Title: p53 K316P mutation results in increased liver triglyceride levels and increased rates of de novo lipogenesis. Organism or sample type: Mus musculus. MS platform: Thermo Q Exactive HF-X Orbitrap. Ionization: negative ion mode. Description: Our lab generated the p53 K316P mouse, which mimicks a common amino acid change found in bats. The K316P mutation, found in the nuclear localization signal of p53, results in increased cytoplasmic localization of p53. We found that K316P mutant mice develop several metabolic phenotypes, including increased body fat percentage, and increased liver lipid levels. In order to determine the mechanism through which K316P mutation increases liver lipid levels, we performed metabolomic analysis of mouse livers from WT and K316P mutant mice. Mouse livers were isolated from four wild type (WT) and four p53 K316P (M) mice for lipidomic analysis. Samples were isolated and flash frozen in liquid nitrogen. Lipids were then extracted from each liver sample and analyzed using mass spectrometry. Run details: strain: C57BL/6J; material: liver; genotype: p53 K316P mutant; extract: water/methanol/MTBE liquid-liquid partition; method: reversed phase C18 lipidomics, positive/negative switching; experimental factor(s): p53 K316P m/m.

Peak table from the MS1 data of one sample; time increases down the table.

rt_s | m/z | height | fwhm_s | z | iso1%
619 | 833.5157 | 7.6e5 | 5 | - | -
619 | 876.5734 | 5.0e5 | 5 | - | -
620 | 1478.8740 | 1.1e6 | 5 | - | -
620 | 697.4836 | 7.6e5 | 8 | - | -
620 | 838.5561 | 6.5e5 | 10 | - | -
623 | 1639.1738 | 1.1e6 | 4 | - | -
624 | 327.2329 | 1.2e6 | 5 | - | -
624 | 1509.1097 | 1.0e6 | 9 | - | -
625 | 255.2328 | 1.2e6 | 6 | - | -
645 | 1624.1446 | 1.0e6 | 5 | - | -
645 | 305.2487 | 8.3e5 | 9 | - | -
647 | 838.5994 | 1.1e6 | 5 | - | -
647 | 732.5570 | 9.8e5 | 5 | - | -
649 | 717.5934 | 1.3e6 | 5 | - | -
649 | 218.7251 | 1.0e6 | 8 | - | -
649 | 702.5458 | 8.6e5 | 5 | - | -
649 | 303.0267 | 5.3e5 | 8 | - | -
649 | 740.5239 | 5.1e5 | 22 | - | -
650 | 864.5732 | 4.9e5 | 18 | - | -
651 | 932.6399 | 1.1e6 | 5 | - | -
651 | 764.5244 | 1.1e6 | 27 | - | -
651 | 1524.1030 | 9.5e5 | 7 | - | -
651 | 1548.1034 | 8.4e5 | 16 | 1 | 78
651 | 866.6301 | 8.2e5 | 5 | - | -
651 | 850.5604 | 6.9e5 | 18 | - | -
651 | 827.5658 | 6.6e5 | 27 | - | -
651 | 755.6080 | 6.5e5 | 6 | - | -
653 | 1514.1490 | 8.3e5 | 6 | - | -
653 | 878.5936 | 8.1e5 | 31 | - | -
653 | 1593.1698 | 7.2e5 | 10 | 1 | 82
653 | 781.5941 | 7.0e5 | 5 | - | -
654 | 672.4700 | 4.7e5 | 26 | - | -
655 | 828.5761 | 1.0e6 | 25 | - | -
655 | 1565.1648 | 6.2e5 | 13 | - | -
655 | 1558.0855 | 5.3e5 | 5 | 1 | 98
655 | 904.5299 | 5.1e5 | 8 | - | -
655 | 702.5154 | 3.7e5 | 5 | - | -
655 | 285.0166 | 3.5e5 | 12 | - | -
656 | 768.9391 | 6.9e5 | 6 | - | -
656 | 913.5969 | 6.6e5 | 8 | - | -
656 | 739.5133 | 3.7e5 | 16 | - | -
656 | 1486.9005 | 3.7e5 | 6 | - | -
656 | 1200.8350 | 3.5e5 | 10 | - | -
656 | 1365.9719 | 2.9e5 | 10 | - | -
658 | 1546.1181 | 8.8e5 | 7 | 1 | 80
658 | 1522.8604 | 6.7e5 | 5 | - | -
658 | 852.5755 | 4.6e5 | 28 | - | -
658 | 913.4788 | 4.2e5 | 8 | - | -
658 | 1574.1220 | 3.4e5 | 8 | - | -
658 | 473.2829 | 3.4e5 | 13 | - | -
658 | 337.2058 | 2.7e5 | 12 | - | -
658 | 326.1881 | 2.2e5 | 8 | - | -
658 | 485.2796 | 2.0e5 | 9 | - | -
658 | 304.9834 | 1.8e5 | 11 | - | -
659 | 1534.1112 | 1.2e6 | 4 | - | -
659 | 303.2331 | 9.8e5 | 7 | - | -
659 | 1542.0794 | 9.5e5 | 5 | 1 | 119
659 | 218.7316 | 6.3e5 | 20 | - | -
659 | 1494.0868 | 6.2e5 | 5 | - | -
659 | 1438.8795 | 6.2e5 | 5 | 1 | 77
659 | 750.9117 | 6.1e5 | 5 | - | -
659 | 266.1516 | 4.5e5 | 17 | - | -
659 | 681.0353 | 4.4e5 | 13 | - | -
659 | 256.0249 | 3.0e5 | 16 | - | -
659 | 1516.0703 | 3.0e5 | 5 | - | -
660 | 862.6030 | 1.0e6 | 4 | 1 | 47
660 | 464.3149 | 8.0e5 | 7 | - | -
660 | 750.1594 | 7.4e5 | 5 | - | -
660 | 1518.0884 | 7.4e5 | 5 | 1 | 103
660 | 808.5070 | 4.9e5 | 5 | - | -
660 | 697.4830 | 3.7e5 | 25 | - | -
660 | 864.5265 | 3.6e5 | 8 | - | -
660 | 321.2109 | 3.5e5 | 9 | - | -
662 | 756.5930 | 1.2e6 | 5 | 1 | 33
662 | 671.4669 | 8.9e5 | 58 | - | -
662 | 901.6417 | 6.0e5 | 5 | - | -
662 | 724.5006 | 3.5e5 | 16 | - | -
662 | 894.6254 | 2.7e5 | 5 | - | -
663 | 674.4853 | 5.7e5 | 42 | - | -
663 | 397.2268 | 5.2e5 | 12 | - | -
664 | 886.5580 | 1.3e6 | 9 | 1 | 65
664 | 762.5081 | 1.0e6 | 61 | - | -
664 | 309.1742 | 9.0e5 | 12 | - | -
664 | 1159.7215 | 4.6e5 | 5 | - | -
664 | 297.1531 | 2.7e5 | 8 | - | -
666 | 1590.1705 | 8.2e5 | 8 | 1 | 81
666 | 1696.2455 | 7.6e5 | 5 | 1 | 86
666 | 1567.1832 | 6.3e5 | 6 | - | -
666 | 934.6539 | 5.2e5 | 6 | - | -
666 | 1531.1470 | 4.7e5 | 9 | - | -
666 | 1659.2261 | 4.6e5 | 12 | - | -
667 | 950.6124 | 1.3e6 | 5 | 1 | 48
667 | 1568.1834 | 1.3e6 | 5 | - | -
667 | 874.5815 | 9.3e5 | 6 | - | -
667 | 1610.1950 | 9.0e5 | 8 | 1 | 56
667 | 283.2642 | 8.6e5 | 6 | - | -
667 | 866.5889 | 3.5e5 | 17 | - | -
668 | 1514.1555 | 1.2e6 | 6 | 1 | 115
668 | 833.0215 | 9.4e5 | 4 | - | -
668 | 1662.1923 | 9.2e5 | 6 | 1 | 74
